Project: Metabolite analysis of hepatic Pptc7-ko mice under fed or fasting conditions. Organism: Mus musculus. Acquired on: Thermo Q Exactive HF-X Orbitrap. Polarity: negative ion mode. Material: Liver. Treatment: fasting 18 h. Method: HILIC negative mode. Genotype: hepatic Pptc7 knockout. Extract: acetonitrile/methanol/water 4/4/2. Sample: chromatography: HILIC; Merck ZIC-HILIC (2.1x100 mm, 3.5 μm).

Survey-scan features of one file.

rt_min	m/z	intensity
4.87	91.0292	1.1e6
4.89	129.0185	6.2e6
4.89	111.0079	4.5e6
4.89	119.9752	2.9e6
4.89	145.0135	1.5e6
4.89	85.0286	1.5e6
4.89	255.0121	6.4e5
4.90	71.0129	4.0e6
4.90	296.0705	1.1e6
4.90	99.0079	5.7e6
4.90	79.9564	1.2e6
4.91	347.0257	1.1e6
4.95	144.0011	1.3e6
4.96	119.9752	3.0e6
4.96	103.0202	1.6e6
4.97	112.9871	4.5e6
4.98	91.0292	1.1e6
4.98	312.1125	9.5e5
4.98	208.0646	7.7e5
4.98	174.0117	7.1e5
5.04	167.0167	1.1e6
5.10	167.0167	1.3e6
5.10	165.9779	1.1e6
5.11	111.0079	3.8e6
5.12	292.0475	1.6e6
5.12	103.0196	1.4e6
5.15	116.0245	1.8e6
5.16	119.9752	3.2e6
5.19	194.0488	8.2e5
5.20	119.9752	3.0e6
5.20	103.0202	1.2e6
5.20	124.0065	7.2e5
5.23	267.1087	3.4e6
5.23	301.0054	2.2e6
5.23	255.1602	1.2e6
5.23	358.0452	7.5e5
5.24	91.0292	1.1e6
5.24	199.0374	6.9e5
5.26	135.9702	3.0e6
5.27	103.0211	7.5e5
5.28	163.0606	3.9e6
5.28	79.9564	2.3e6
5.29	226.0567	2.0e6
5.29	206.0667	1.9e6
5.30	106.9799	2.0e6
5.32	79.9564	2.6e6
5.32	250.9956	2.1e6
5.33	167.0168	1.8e6
5.33	248.0210	1.8e6
5.33	315.1749	1.4e6
5.35	129.0185	4.3e6
5.36	119.9752	3.3e6
5.36	111.0079	3.0e6
5.36	116.0246	1.9e6
5.36	165.9775	1.4e6
5.39	79.9564	2.2e6
5.41	166.1542	3.2e6
5.41	155.1246	7.2e5
5.42	165.8787	4.4e6
5.42	130.0865	9.5e5
5.45	111.0079	3.0e6
5.45	166.0569	1.2e6
5.47	165.9806	6.9e5
5.47	116.0245	1.5e6
5.49	516.2891	2.7e6
5.54	99.0079	3.2e6
5.55	165.9793	8.6e5
5.57	124.0007	1.8e6
5.58	122.9749	1.7e6
5.58	244.8971	1.8e6
5.58	91.0292	1.4e6
5.60	516.2882	3.5e6
5.61	111.0078	2.8e6
5.67	723.4797	9.3e5
5.68	597.2916	1.4e6
5.68	91.0292	1.1e6
5.70	723.9817	8.7e5
5.70	116.0246	1.7e6
5.71	79.9564	1.1e6
5.72	774.5454	7.7e5
5.73	99.0079	3.3e6
5.73	91.0292	1.1e6
5.77	215.0229	1.5e6
5.78	111.0079	2.9e6
5.78	124.0008	1.7e6
5.80	177.0399	1.6e6
5.82	91.0292	1.1e6
5.86	748.5287	9.3e5
5.87	747.5177	9.8e5
5.87	724.4855	7.9e5
5.88	84.9502	3.8e6
5.94	116.0245	1.7e6
5.95	746.5144	1.8e6
5.95	750.5448	8.7e5
5.96	517.2845	1.7e6
5.97	111.0079	2.9e6
5.98	85.0034	2.3e6
6.00	84.9502	3.7e6
6.00	99.0079	3.2e6
6.00	151.0254	1.2e6
